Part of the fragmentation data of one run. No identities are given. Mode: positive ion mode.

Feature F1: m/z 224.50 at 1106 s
149.0228 (999)
205.1574 (875)
165.0561 (390)
220.1815 (333)
159.0649 (307)
73.0647 (292)
222.1143 (282)
206.1647 (236)
219.1756 (229)
217.1087 (214)
177.0549 (202)
158.0256 (199)
121.0657 (194)
77.0385 (176)
140.9988 (173)
93.0704 (170)
209.1559 (155)
129.0694 (154)
112.8945 (144)
214.0949 (143)
173.0782 (141)
91.0532 (140)
191.1407 (139)
133.0985 (131)
150.0254 (124)
207.1673 (123)
217.1678 (121)
216.0943 (120)

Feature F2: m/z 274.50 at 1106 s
149.0241 (999)
150.0282 (128)
256.3018 (112)
205.0862 (94)
270.3141 (61)
201.0482 (48)
121.0292 (41)

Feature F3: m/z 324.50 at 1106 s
291.2513 (999)
304.2994 (906)
147.0799 (731)
151.0957 (603)
112.8965 (308)
295.2286 (262)
89.0611 (258)
313.2338 (244)
133.0859 (231)
305.3002 (229)
317.1173 (228)
312.3232 (209)
292.2550 (196)
148.0838 (195)
287.2205 (185)
321.2415 (168)
283.1678 (168)
114.8931 (165)
277.2124 (161)
317.2214 (149)
199.1631 (145)
281.2460 (136)
319.2767 (133)
91.0555 (132)
197.9247 (132)
309.2048 (132)
315.2284 (127)
131.0840 (125)

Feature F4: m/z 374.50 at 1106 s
335.2792 (999)
149.0225 (409)
163.0738 (310)
133.0843 (248)
336.2793 (194)
355.2257 (186)
355.0684 (177)
89.0590 (164)
357.2553 (133)
195.1214 (132)
177.1126 (115)
129.0527 (112)
371.1007 (107)
352.3102 (105)
266.9971 (101)
147.0784 (100)
372.1981 (92)
351.1953 (91)
71.0852 (88)
357.2932 (85)
229.2189 (83)
363.2486 (82)
239.1474 (81)
353.2676 (80)
365.2692 (79)
199.0753 (77)
112.8937 (71)
268.9984 (66)

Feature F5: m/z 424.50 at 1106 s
417.2606 (999)
185.1182 (269)
400.3422 (237)
279.2330 (229)
413.2720 (177)
133.0867 (168)
407.2738 (146)
283.1771 (133)
419.2641 (123)
418.2748 (117)
221.1521 (115)
401.1920 (112)
408.2890 (104)
112.8972 (101)
177.1115 (96)
280.2413 (89)
401.2772 (87)
315.2510 (87)
401.3538 (84)
421.2222 (84)
421.3232 (83)
341.0110 (83)
411.3052 (82)
149.0224 (81)
89.0605 (80)
402.3673 (76)
402.2007 (76)
405.3021 (74)

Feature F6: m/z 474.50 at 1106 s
461.2860 (999)
341.0149 (758)
445.1178 (626)
462.2896 (423)
467.3539 (396)
429.0867 (396)
467.2763 (380)
184.0705 (355)
463.2899 (343)
279.2285 (323)
465.3447 (323)
468.3668 (294)
447.1171 (266)
446.1194 (255)
342.0173 (236)
430.0859 (235)
469.2997 (210)
464.3154 (201)
451.3220 (185)
445.3213 (180)
207.0314 (166)
133.0838 (161)
443.3206 (161)
147.0660 (157)
112.8948 (155)
471.2564 (155)
465.2642 (154)
421.3116 (153)

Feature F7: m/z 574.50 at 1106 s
512.4140 (999)
560.3086 (883)
556.4327 (787)
572.3623 (647)
561.3150 (609)
227.1985 (470)
539.3983 (418)
495.3814 (370)
571.3389 (318)
564.4361 (311)
562.3098 (301)
557.4487 (290)
489.3166 (268)
513.4182 (261)
565.3575 (215)
559.4703 (207)
501.2335 (195)
550.6266 (195)
567.1562 (191)
555.3287 (190)
551.3456 (188)
184.0734 (184)
558.4385 (173)
569.4337 (172)
133.0844 (162)
563.3451 (157)
540.3898 (154)
550.3329 (145)

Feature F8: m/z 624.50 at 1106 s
620.4398 (999)
621.4354 (546)
610.1806 (398)
556.4415 (382)
603.4036 (272)
611.1857 (263)
600.4495 (262)
355.0691 (244)
612.1852 (233)
616.1754 (199)
601.4671 (157)
533.3418 (155)
621.3534 (147)
557.4484 (144)
622.3873 (140)
583.4188 (133)
622.4458 (132)
227.2005 (120)
613.1849 (116)
615.4374 (113)
605.4108 (112)
539.4172 (112)
616.4615 (110)
607.2344 (104)
611.3159 (103)
604.4074 (101)
133.0849 (96)
221.0829 (93)

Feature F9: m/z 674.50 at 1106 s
664.4633 (999)
665.4606 (449)
600.4670 (238)
666.4600 (173)
647.4348 (166)
601.4713 (128)
577.3716 (115)
133.0860 (65)
621.4045 (61)
184.0750 (60)
665.3801 (58)
648.4426 (56)
429.0918 (52)
651.2648 (51)
583.4390 (48)
277.2172 (47)
671.4631 (40)

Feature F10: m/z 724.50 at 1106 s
708.4951 (999)
709.4994 (435)
703.5785 (244)
184.0748 (232)
644.4968 (211)
710.4919 (145)
691.4612 (125)
704.5800 (110)
645.4968 (86)
621.3979 (84)
665.4346 (70)
701.5590 (68)
715.5025 (65)
705.5788 (44)
692.4872 (44)
709.4089 (43)

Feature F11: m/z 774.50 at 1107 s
752.5216 (999)
753.5172 (568)
688.5245 (273)
754.5030 (158)
758.2356 (141)
760.2314 (124)
689.5354 (104)
759.2405 (85)
756.4912 (75)
709.4578 (75)
761.2351 (74)
762.5212 (63)
768.4772 (62)
281.0524 (59)
763.3852 (53)
758.5537 (49)
671.4999 (46)
769.4895 (46)
277.2181 (46)
665.4171 (45)
710.4653 (43)
767.3375 (43)

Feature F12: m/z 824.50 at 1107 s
817.4768 (999)
732.5442 (917)
812.5128 (552)
807.5027 (488)
818.4672 (487)
733.5425 (351)
819.4689 (311)
811.5135 (302)
709.4556 (241)
734.5505 (214)
814.5325 (211)
548.3211 (210)
804.5886 (164)
816.5803 (158)
813.5497 (151)
818.5992 (151)
813.3308 (150)
811.3970 (136)
808.5283 (136)
821.3734 (136)
470.5658 (132)
608.6207 (130)
817.6021 (128)
184.0707 (122)
806.3888 (120)
804.4010 (119)
710.4771 (112)
820.6303 (106)

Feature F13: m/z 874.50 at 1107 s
861.4910 (999)
871.4114 (500)
862.4841 (465)
776.5862 (455)
851.5713 (432)
866.5455 (418)
618.4382 (396)
864.5318 (353)
852.5983 (351)
853.3946 (351)
859.3276 (337)
851.5077 (336)
864.4277 (323)
860.5461 (321)
868.4109 (320)
863.5978 (305)
857.5510 (286)
854.5339 (286)
620.4461 (258)
862.6213 (257)
867.4197 (256)
867.5110 (256)
649.5556 (251)
827.5206 (236)
671.4422 (226)
854.3286 (222)
838.4684 (220)
797.4929 (215)

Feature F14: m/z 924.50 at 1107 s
917.4252 (999)
906.4851 (851)
884.2012 (723)
915.4148 (688)
696.3561 (687)
766.2979 (654)
768.3038 (631)
627.5309 (592)
754.3337 (582)
712.3351 (568)
916.5159 (549)
842.2584 (547)
692.3740 (539)
798.3058 (534)
905.5143 (522)
694.3615 (499)
636.4114 (494)
690.3734 (476)
910.2402 (472)
907.6019 (451)
919.5995 (427)
908.6178 (424)
896.2556 (421)
710.3416 (419)
758.2937 (410)
907.2637 (402)
706.3420 (397)
708.3557 (397)

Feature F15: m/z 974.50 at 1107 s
950.6008 (999)
708.3445 (930)
964.6310 (913)
694.3777 (851)
918.2039 (815)
920.1721 (813)
824.2495 (767)
958.1443 (745)
953.5745 (743)
830.2716 (699)
844.2533 (699)
548.3166 (692)
898.1644 (686)
902.2071 (685)
960.1505 (667)
951.4021 (659)
964.5301 (628)
930.1561 (617)
470.5767 (612)
484.5678 (590)
836.3025 (584)
966.5134 (582)
966.4236 (581)
963.2740 (581)
546.5139 (567)
696.4080 (564)
486.5643 (531)
862.2084 (513)

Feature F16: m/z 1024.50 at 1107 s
1006.0991 (999)
1009.5765 (715)
972.1481 (649)
1006.5634 (571)
1010.7076 (473)
1008.9932 (473)
710.3218 (397)
560.3140 (388)
1012.6031 (379)
1005.0406 (377)
995.6162 (376)
956.1552 (368)
870.2347 (351)
866.2565 (350)
830.2691 (343)
634.4129 (340)
708.3359 (317)
608.2236 (293)
584.2655 (288)
1021.6514 (285)
1002.4951 (285)
1016.0978 (285)
1015.6118 (284)
1013.6055 (284)
1010.0811 (284)
1010.5350 (284)
1007.7690 (283)
1006.5116 (283)

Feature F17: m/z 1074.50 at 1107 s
1055.5614 (999)
1051.5327 (969)
1067.4275 (933)
1072.6060 (791)
1054.2771 (642)
1062.5939 (505)
1069.1215 (503)
1051.6742 (499)
560.3226 (417)
990.1089 (415)
1055.3595 (357)
980.1740 (344)
1072.0201 (326)
534.3145 (306)
1072.4553 (288)
475.1590 (287)
1069.6609 (287)
976.1151 (274)
932.0004 (268)
112.8974 (258)
824.3063 (252)
638.4091 (222)
1057.6405 (216)
1072.7494 (216)
1069.3201 (215)
1069.4242 (215)
1068.5906 (215)
1068.6552 (215)

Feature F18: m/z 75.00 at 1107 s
59.0483 (999)
53.0005 (188)
69.0443 (172)
73.0629 (97)
60.0497 (71)
70.0639 (70)
72.0437 (68)
61.0276 (53)
58.0281 (45)
51.0203 (44)
68.0469 (40)

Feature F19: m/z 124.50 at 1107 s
118.0863 (999)
58.0656 (704)
59.0499 (369)
73.0653 (227)
122.0950 (193)
59.0728 (180)
119.0869 (178)
65.0394 (178)
91.0542 (166)
72.0815 (138)
121.0302 (125)
93.0540 (118)
108.0819 (107)
109.0104 (105)
67.0525 (98)
120.0854 (92)
77.0392 (88)
107.0683 (80)
61.0287 (75)
106.0654 (73)
55.0553 (72)
79.0540 (71)
100.0739 (71)
117.0757 (71)
74.0699 (67)
93.0326 (62)
69.0685 (56)
103.0548 (52)

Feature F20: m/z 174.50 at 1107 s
158.1562 (999)
149.0254 (685)
135.0456 (535)
135.1021 (251)
102.0926 (206)
163.0440 (199)
121.0303 (188)
107.0851 (177)
105.0716 (172)
133.0679 (172)
147.0875 (159)
152.0653 (156)
159.1017 (154)
150.1321 (145)
93.0688 (144)
79.0536 (142)
150.0273 (141)
57.0713 (140)
164.0564 (138)
170.0956 (135)
55.0554 (134)
158.0986 (133)
130.0672 (132)
91.0548 (131)
112.8949 (131)
159.1611 (115)
115.0559 (111)
89.0575 (109)

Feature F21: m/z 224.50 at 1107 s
205.1603 (999)
149.0240 (788)
220.1849 (361)
159.0650 (297)
219.1750 (242)
217.1058 (224)
165.0560 (207)
207.1644 (195)
222.1121 (180)
145.0995 (173)
158.0299 (169)
209.1534 (165)
221.1771 (159)
133.1003 (152)
177.0543 (146)
93.0711 (139)
147.1188 (131)
140.9997 (128)
91.0539 (123)
155.0743 (123)
206.1673 (119)
207.0312 (119)
135.1180 (114)
160.0712 (113)
214.0905 (111)
129.0668 (109)
193.1245 (105)
208.1720 (103)

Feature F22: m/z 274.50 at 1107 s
149.0244 (999)
256.3008 (108)
150.0275 (99)
205.0863 (96)
270.3161 (83)
270.2821 (46)
121.0300 (43)
57.0705 (42)
133.0971 (41)

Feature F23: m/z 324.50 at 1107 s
291.2508 (999)
304.3024 (815)
147.0802 (732)
151.0966 (329)
313.2379 (308)
112.8948 (275)
305.3043 (243)
133.0877 (237)
307.2404 (226)
89.0584 (190)
317.1119 (186)
163.0742 (162)
199.1682 (161)
114.8924 (154)
309.2484 (148)
212.2366 (141)
312.3288 (140)
318.2902 (137)
315.2208 (132)
306.1899 (129)
315.1399 (127)
131.0804 (125)
309.1939 (122)
281.2670 (120)
292.2574 (119)
98.9818 (118)
277.2132 (115)
295.2259 (115)

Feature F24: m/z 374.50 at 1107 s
335.2800 (999)
149.0230 (498)
133.0852 (362)
195.1236 (211)
89.0594 (207)
355.2268 (206)
163.0723 (195)
336.2790 (188)
355.0692 (173)
357.2827 (158)
359.2013 (115)
177.1123 (113)
129.0556 (113)
147.0777 (111)
266.9984 (108)
229.2143 (96)
361.1789 (96)
279.1533 (95)
371.2402 (90)
57.0692 (83)
239.1545 (81)
365.1404 (80)
345.2532 (80)
343.1652 (80)
371.3166 (79)
356.2265 (77)
356.0705 (77)
352.3078 (74)

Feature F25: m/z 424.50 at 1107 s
417.2599 (999)
279.2332 (415)
418.2705 (303)
409.2370 (274)
419.2499 (233)
400.3399 (206)
401.1911 (192)
408.2956 (164)
393.2953 (154)
407.2711 (152)
149.0235 (152)
414.2868 (151)
401.3431 (145)
133.0896 (142)
185.1164 (138)
177.1158 (135)
112.8950 (134)
412.3159 (128)
411.2553 (125)
402.3526 (123)
375.2874 (122)
415.3169 (121)
89.0584 (120)
277.2166 (117)
409.2851 (117)
419.3177 (100)
283.1750 (97)
275.1830 (95)

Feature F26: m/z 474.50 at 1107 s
461.2899 (999)
445.1188 (578)
341.0197 (561)
467.3553 (422)
462.2912 (382)
465.3431 (369)
184.0743 (361)
467.2763 (361)
463.3198 (303)
429.0872 (270)
468.3832 (253)
451.3618 (252)
279.2336 (232)
147.0653 (221)
342.0209 (211)
466.3526 (195)
464.3004 (181)
446.1225 (175)
369.1251 (171)
441.3300 (167)
430.0925 (152)
445.3357 (149)
447.1213 (149)
459.2826 (144)
112.8961 (143)
221.0837 (142)
363.3025 (140)
450.3531 (136)

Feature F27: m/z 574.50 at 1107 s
556.4340 (999)
560.3091 (813)
572.3652 (721)
512.4158 (674)
571.3348 (579)
561.3139 (514)
539.3965 (471)
227.1996 (377)
564.4358 (351)
555.3406 (310)
563.3327 (300)
495.3821 (260)
557.4389 (257)
489.3170 (240)
565.3528 (217)
557.3068 (212)
561.3809 (210)
550.6294 (196)
565.4340 (195)
501.2321 (192)
562.3209 (189)
513.4152 (178)
569.4243 (175)
567.1524 (165)
559.3219 (155)
551.3733 (154)
561.4904 (153)
554.3541 (151)

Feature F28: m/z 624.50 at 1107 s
620.4385 (999)
621.4384 (443)
610.1866 (348)
556.4410 (346)
611.1799 (276)
603.4036 (205)
612.1852 (203)
355.0700 (202)
600.4576 (195)
622.4412 (169)
616.1795 (128)
533.3484 (104)
356.0735 (101)
613.1901 (98)
621.3506 (91)
601.4629 (91)
617.4519 (87)
604.4050 (87)
557.4436 (84)
227.2012 (81)
133.0868 (80)
583.4056 (78)
615.4344 (78)
616.4448 (70)
622.3842 (64)
607.2422 (59)
281.0533 (56)
357.0733 (55)

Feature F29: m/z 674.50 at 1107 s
664.4603 (999)
665.4589 (576)
600.4666 (228)
647.4320 (209)
666.4619 (138)
577.3670 (107)
621.3928 (74)
601.4710 (74)
184.0718 (66)
662.4167 (66)
133.0849 (61)
648.4360 (59)
578.3702 (51)
667.4622 (49)
616.1759 (49)
651.2648 (47)
666.3884 (45)
277.2180 (44)
429.0907 (42)
669.3973 (41)

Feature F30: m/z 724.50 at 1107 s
708.4908 (999)
709.4904 (377)
703.5727 (319)
644.4952 (245)
184.0738 (215)
710.4841 (181)
704.5811 (160)
621.4029 (124)
691.4691 (108)
701.5688 (105)
645.5013 (101)
709.4172 (89)
665.4238 (72)
702.5637 (48)
646.5121 (45)
722.4711 (45)
692.4687 (44)
705.5923 (43)
717.5564 (42)
133.0880 (42)

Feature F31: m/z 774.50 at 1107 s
752.5113 (999)
753.5098 (632)
688.5202 (195)
759.2107 (151)
754.5067 (130)
735.4792 (115)
758.2266 (115)
768.4768 (96)
689.5187 (91)
761.2068 (90)
760.2086 (77)
758.4650 (75)
755.4739 (67)
754.4272 (63)
709.4372 (61)
665.4158 (59)
771.4888 (56)
758.5589 (50)
769.4606 (46)
766.4647 (46)
133.0851 (46)
548.3058 (45)
751.2583 (45)
770.4899 (44)
756.5202 (44)
765.3676 (42)
765.5261 (42)
759.5079 (40)

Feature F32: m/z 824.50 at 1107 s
817.4680 (999)
732.5489 (420)
818.4731 (392)
811.5186 (369)
812.5108 (303)
819.4733 (290)
709.4517 (290)
733.5333 (288)
821.5417 (275)
820.4827 (262)
753.4755 (222)
824.5090 (218)
808.5483 (217)
800.4482 (199)
803.6048 (194)
804.4467 (187)
815.6703 (181)
801.4171 (179)
815.4461 (158)
802.4910 (158)
807.4661 (151)
734.5573 (144)
818.5992 (144)
184.0742 (141)
813.5229 (130)
816.5207 (123)
560.3016 (114)
822.7014 (109)

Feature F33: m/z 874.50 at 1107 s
861.5141 (999)
862.5071 (595)
871.4133 (490)
851.4937 (413)
776.5912 (350)
850.5834 (329)
863.5024 (321)
865.4296 (260)
865.5884 (249)
676.4143 (242)
662.4235 (228)
870.5211 (227)
854.6080 (213)
855.5379 (212)
854.8557 (212)
851.2860 (211)
872.5154 (202)
853.4748 (189)
852.6234 (188)
734.3760 (186)
857.5417 (178)
724.4035 (173)
672.3887 (168)
678.3987 (168)
871.5500 (167)
671.4537 (167)
866.6016 (166)
852.5697 (164)

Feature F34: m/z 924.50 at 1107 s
692.3890 (999)
906.2587 (973)
908.2509 (970)
909.2515 (888)
907.2532 (858)
901.5198 (823)
696.3807 (777)
910.5467 (775)
906.5171 (687)
602.4734 (626)
922.5342 (605)
819.3226 (594)
840.2445 (577)
824.2746 (573)
627.5446 (573)
784.2978 (559)
629.5477 (548)
676.3994 (543)
548.3078 (535)
636.4188 (527)
906.4056 (515)
919.3188 (457)
917.4852 (457)
909.4354 (455)
620.4222 (449)
698.3658 (449)
854.2612 (441)
814.3178 (430)

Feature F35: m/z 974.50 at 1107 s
972.1149 (999)
916.1425 (676)
965.4747 (648)
962.5686 (643)
692.3807 (612)
970.1601 (599)
920.1639 (585)
963.4469 (549)
700.3828 (531)
898.2065 (505)
965.3602 (496)
952.5482 (492)
620.4533 (460)
951.9816 (443)
708.3615 (427)
959.6027 (395)
918.1483 (387)
914.1625 (386)
842.2470 (370)
824.2859 (366)
634.4117 (365)
846.4532 (351)
969.5502 (348)
968.1894 (348)
969.0861 (348)
953.6210 (347)
960.1316 (346)
958.1484 (346)

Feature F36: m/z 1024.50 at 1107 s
1002.4595 (999)
1016.6023 (489)
1001.6185 (486)
1006.0779 (439)
1004.5394 (437)
660.4114 (394)
1020.8934 (392)
1018.6442 (391)
1010.1006 (390)
966.1384 (381)
1012.0766 (368)
1000.9886 (340)
548.3168 (323)
674.3945 (319)
874.9236 (317)
1001.4310 (291)
978.1155 (290)
1016.7058 (244)
1015.5444 (244)
1002.6210 (244)
1011.5699 (244)
1003.4117 (243)
1012.1376 (221)
1008.0416 (221)
1002.0464 (220)
708.3468 (205)
1022.7759 (196)
1022.0263 (196)

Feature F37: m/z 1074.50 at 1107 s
1070.0485 (999)
1058.6455 (855)
1071.6095 (718)
1067.5062 (606)
1064.4799 (582)
962.1362 (475)
1061.5945 (440)
1053.6079 (414)
1069.0663 (386)
990.1341 (371)
741.5292 (321)
980.1918 (317)
1066.6296 (275)
1065.5046 (275)
1051.9812 (273)
1057.6567 (247)
1062.5950 (221)
1053.7455 (219)
1052.1167 (219)
1037.0520 (217)
1018.7061 (215)
902.2352 (203)
694.3734 (202)
777.0934 (188)
742.5359 (184)
617.1441 (168)
1072.3522 (167)
1072.5764 (166)

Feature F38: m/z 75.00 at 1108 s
59.0496 (999)
53.0026 (219)
69.0443 (189)
61.0423 (107)
60.0487 (98)
58.0287 (90)
61.0294 (68)
72.0416 (65)
60.0792 (56)
70.0645 (52)
65.0346 (47)
72.0808 (43)

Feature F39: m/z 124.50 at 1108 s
118.0855 (999)
58.0640 (551)
59.0484 (297)
59.0706 (201)
73.0638 (192)
65.0371 (178)
72.0803 (143)
93.0547 (125)
107.0679 (125)
121.0281 (119)
119.0905 (119)
108.0788 (96)
79.0543 (87)
55.0524 (87)
122.0959 (81)
91.0509 (73)
109.0065 (70)
77.0372 (67)
92.0536 (67)
57.0697 (63)
121.0853 (63)
70.0658 (61)
100.0734 (60)
67.0510 (54)
89.0532 (54)
105.0670 (52)
53.0390 (46)
119.0390 (43)

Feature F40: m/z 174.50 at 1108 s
158.1545 (999)
149.0249 (604)
135.0444 (578)
158.0989 (285)
163.0417 (200)
122.0811 (188)
149.1208 (158)
107.0503 (148)
73.0647 (147)
105.0690 (146)
112.8969 (145)
117.0629 (140)
130.0692 (139)
129.0693 (138)
91.0531 (136)
77.0391 (134)
133.0655 (134)
55.0549 (124)
153.0946 (122)
123.0841 (116)
57.0688 (110)
81.0711 (107)
159.0686 (107)
93.0690 (102)
151.1234 (100)
135.1047 (99)
171.1427 (98)
121.0284 (97)

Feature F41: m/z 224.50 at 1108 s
205.1593 (999)
149.0235 (966)
220.1830 (407)
219.1753 (406)
159.0663 (324)
206.1618 (275)
222.1133 (209)
119.0813 (207)
207.1674 (203)
141.0034 (201)
217.1084 (191)
203.1439 (177)
211.1998 (176)
73.0650 (174)
145.1008 (156)
133.0968 (147)
177.0588 (143)
177.1284 (143)
93.0702 (142)
165.0571 (142)
129.0675 (135)
155.0716 (134)
195.1077 (133)
135.1197 (131)
57.0715 (130)
77.0394 (129)
91.0552 (128)
95.0863 (127)

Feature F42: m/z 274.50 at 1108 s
149.0246 (999)
150.0272 (119)
205.0852 (67)
256.3042 (64)
270.3184 (51)
121.0300 (43)

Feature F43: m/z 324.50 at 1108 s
304.2985 (999)
291.2466 (908)
147.0784 (826)
151.0935 (380)
313.2528 (323)
119.0835 (276)
112.8928 (273)
292.2538 (257)
197.9283 (245)
133.0885 (210)
89.0588 (203)
279.2222 (201)
317.1149 (191)
305.2058 (187)
212.2355 (187)
91.0541 (174)
295.2272 (170)
285.1982 (167)
307.1826 (167)
69.0681 (160)
161.1306 (152)
281.2515 (152)
171.0771 (152)
167.0960 (149)
318.2831 (148)
201.0458 (147)
309.1327 (145)
305.3044 (145)

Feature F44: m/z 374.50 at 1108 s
335.2807 (999)
149.0241 (537)
355.0662 (273)
133.0865 (257)
195.1222 (254)
336.2850 (218)
89.0599 (212)
357.2598 (190)
355.2263 (183)
163.0742 (174)
365.2800 (163)
351.1923 (163)
199.0729 (149)
341.0925 (142)
365.1429 (140)
363.2390 (140)
355.2830 (139)
112.8951 (138)
239.1460 (132)
147.0800 (129)
177.1130 (116)
267.0018 (114)
365.2108 (111)
353.3146 (109)
57.0704 (98)
356.0721 (96)
352.3040 (90)
129.0553 (87)

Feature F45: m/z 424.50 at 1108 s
417.2603 (999)
279.2290 (431)
400.3448 (411)
401.1918 (278)
418.2649 (249)
411.2379 (184)
408.2841 (183)
409.2995 (172)
375.2947 (154)
419.2681 (153)
133.0885 (146)
413.2728 (141)
341.0217 (141)
280.2318 (140)
415.3195 (138)
401.2871 (136)
389.2622 (130)
149.0245 (130)
420.2575 (128)
393.2981 (127)
112.8950 (126)
401.3431 (125)
185.1202 (123)
414.2878 (120)
407.2716 (115)
410.2990 (113)
410.2272 (112)
405.2597 (112)

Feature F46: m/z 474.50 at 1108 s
461.2879 (999)
341.0211 (660)
465.3470 (622)
445.1208 (490)
429.0902 (388)
184.0746 (383)
279.2361 (328)
467.2758 (297)
469.2660 (282)
467.3567 (275)
342.0197 (259)
468.2784 (242)
447.1195 (240)
468.3815 (224)
463.2863 (212)
446.1189 (211)
450.3505 (201)
457.2453 (192)
451.3632 (191)
464.3110 (187)
147.0680 (183)
462.2943 (175)
451.3052 (173)
433.3356 (169)
369.1307 (163)
430.0943 (155)
471.2494 (155)
463.3398 (150)

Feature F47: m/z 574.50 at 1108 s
512.4194 (999)
560.3117 (805)
572.3669 (759)
571.3342 (619)
556.4390 (551)
539.4006 (528)
561.3165 (502)
563.3426 (482)
227.1978 (476)
495.3852 (430)
559.3717 (391)
562.3262 (371)
564.4409 (356)
550.6262 (316)
489.3178 (303)
555.3323 (297)
565.3450 (283)
565.4288 (277)
513.4135 (260)
551.6362 (259)
550.3341 (238)
557.4451 (213)
133.0863 (194)
556.3492 (187)
564.3501 (183)
559.4782 (167)
557.2932 (166)
490.3266 (166)

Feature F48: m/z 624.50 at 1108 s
620.4383 (999)
610.1824 (427)
621.4414 (397)
556.4382 (322)
611.1853 (261)
355.0732 (236)
603.4080 (231)
622.4387 (226)
612.1843 (197)
621.3571 (143)
533.3486 (126)
600.4582 (122)
133.0867 (107)
557.4451 (106)
356.0681 (99)
227.2022 (97)
613.1924 (96)
604.4111 (90)
539.4143 (88)
616.1809 (88)
583.4194 (84)
607.2426 (84)
607.3615 (79)
601.4443 (77)
281.0555 (66)
357.0703 (63)
614.1897 (59)
341.3009 (57)

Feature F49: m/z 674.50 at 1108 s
664.4664 (999)
665.4684 (515)
600.4677 (278)
647.4401 (183)
666.4601 (182)
601.4741 (99)
577.3740 (95)
648.4357 (81)
133.0863 (78)
184.0735 (75)
651.2652 (63)
661.4058 (60)
429.0918 (51)
277.2202 (48)
602.4714 (40)

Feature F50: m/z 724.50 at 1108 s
708.4911 (999)
709.4902 (591)
703.5725 (403)
184.0740 (293)
644.4923 (230)
704.5786 (200)
621.3978 (120)
691.4537 (110)
710.4997 (96)
645.5020 (89)
665.4221 (84)
701.5556 (83)
705.5766 (77)
702.5644 (62)
692.4742 (57)
713.4426 (52)
717.5548 (47)
277.2170 (42)
646.5029 (42)

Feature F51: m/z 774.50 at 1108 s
752.5151 (999)
753.5151 (586)
688.5236 (294)
758.2248 (232)
754.5195 (220)
760.2191 (167)
689.5308 (166)
759.2282 (135)
753.4346 (108)
709.4467 (97)
735.4852 (87)
754.4072 (69)
665.4077 (65)
762.5581 (65)
751.1345 (65)
768.4574 (63)
761.5682 (60)
761.2416 (58)
277.2115 (57)
772.2902 (56)
549.3102 (55)
762.2277 (54)
133.0865 (53)
759.5010 (51)
770.4674 (49)
772.4171 (47)
767.4948 (47)
751.6058 (47)

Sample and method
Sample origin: Homo sapiens
MS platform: TripleTOF 5600+
Clinical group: NASH with hepatocellular carcinoma
Method: SWATH positive mode
Material: serum
Study: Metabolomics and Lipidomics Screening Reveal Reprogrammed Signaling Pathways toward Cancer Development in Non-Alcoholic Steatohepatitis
